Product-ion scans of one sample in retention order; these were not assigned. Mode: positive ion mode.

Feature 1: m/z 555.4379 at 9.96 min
#M/Z|Relative intensity
144.043|2
216.922|2
226.953|6
273.137|1
273.181|19
274.184|4
291.202|2
299.203|4
301.201|2
312.159|2
327.227|29
328.233|7
534.518|2
552.631|9
553.335|3
553.649|3
553.845|5
555.438|100

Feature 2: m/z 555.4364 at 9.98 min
#M/Z|Relative intensity
158.971|2
273.181|30
274.184|5
299.191|2
301.211|2
327.227|47
328.232|10
329.230|2
551.636|2
552.644|7
553.342|1
553.860|1
555.436|100

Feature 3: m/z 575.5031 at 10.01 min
#M/Z|Relative intensity
168.037|6
169.013|5
226.961|5
244.298|4
301.008|6
333.271|4
347.289|9
437.199|6
493.368|4
504.232|4
517.393|4
528.995|4
544.757|4
551.971|4
573.352|10
573.398|4
573.522|5
575.500|100

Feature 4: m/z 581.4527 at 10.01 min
#M/Z|Relative intensity
80.947|7
132.983|7
236.235|14
237.246|11
256.231|9
263.962|8
264.276|7
299.196|62
300.202|13
326.372|9
327.229|57
425.971|7
523.306|8
566.551|11
578.500|8
578.658|10
579.652|22
581.446|100

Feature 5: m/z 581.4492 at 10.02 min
#M/Z|Relative intensity
90.975|9
158.956|8
175.932|7
226.953|9
237.153|7
264.266|10
279.183|10
299.195|73
301.210|8
303.232|6
325.204|8
327.229|64
327.704|7
578.342|6
578.658|7
579.354|10
579.663|8
581.451|100

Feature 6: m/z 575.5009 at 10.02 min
#M/Z|Relative intensity
197.954|3
253.149|4
273.144|6
291.269|5
336.931|6
347.258|3
348.292|5
361.369|4
496.990|4
505.416|4
506.946|3
507.034|4
517.374|3
572.975|3
573.358|8
573.440|6
573.600|3
575.503|100

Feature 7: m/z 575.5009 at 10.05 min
#M/Z|Relative intensity
135.007|5
224.932|6
313.995|5
319.259|4
340.957|6
347.291|4
372.969|7
404.166|7
407.059|5
408.068|4
488.998|5
506.253|4
525.866|4
532.974|5
560.174|5
573.354|13
573.419|5
575.503|100

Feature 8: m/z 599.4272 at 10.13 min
#M/Z|Relative intensity
90.975|40
158.963|24
217.105|9
226.955|70
263.232|15
330.139|9
345.203|11
345.237|22
347.265|15
362.897|9
395.032|10
430.912|11
497.143|9
528.980|9
531.382|13
531.439|100
532.437|23
538.019|9

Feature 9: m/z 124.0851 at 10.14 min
#M/Z|Relative intensity
83.061|4
124.087|100

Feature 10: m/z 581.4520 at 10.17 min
#M/Z|Relative intensity
90.974|3
158.963|4
226.950|3
247.189|3
299.280|3
301.213|9
325.212|39
326.208|5
376.944|3
447.914|4
513.029|3
536.977|3
538.076|4
559.862|3
578.657|6
579.302|4
579.664|5
581.449|100

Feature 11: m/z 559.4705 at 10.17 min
#M/Z|Relative intensity
80.953|13
90.977|13
137.141|10
158.966|17
190.018|8
226.953|24
293.144|9
322.963|17
352.914|17
357.316|8
370.043|9
457.295|8
493.221|9
512.989|10
556.535|9
557.360|15
557.449|20
559.477|100

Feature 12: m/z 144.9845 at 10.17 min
#M/Z|Relative intensity
121.965|100
123.964|3
131.961|12
144.982|22

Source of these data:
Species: Homo sapiens
Instrument: impact
Study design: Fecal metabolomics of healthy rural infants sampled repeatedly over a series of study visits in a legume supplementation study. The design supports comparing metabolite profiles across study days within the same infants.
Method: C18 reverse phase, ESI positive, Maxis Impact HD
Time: day 0
Extract: ethanol-water (9:1)
Clinical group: healthy
Material: feces
Title: Malawi Legume Study
Tags: Stool, metabolomics
Accession: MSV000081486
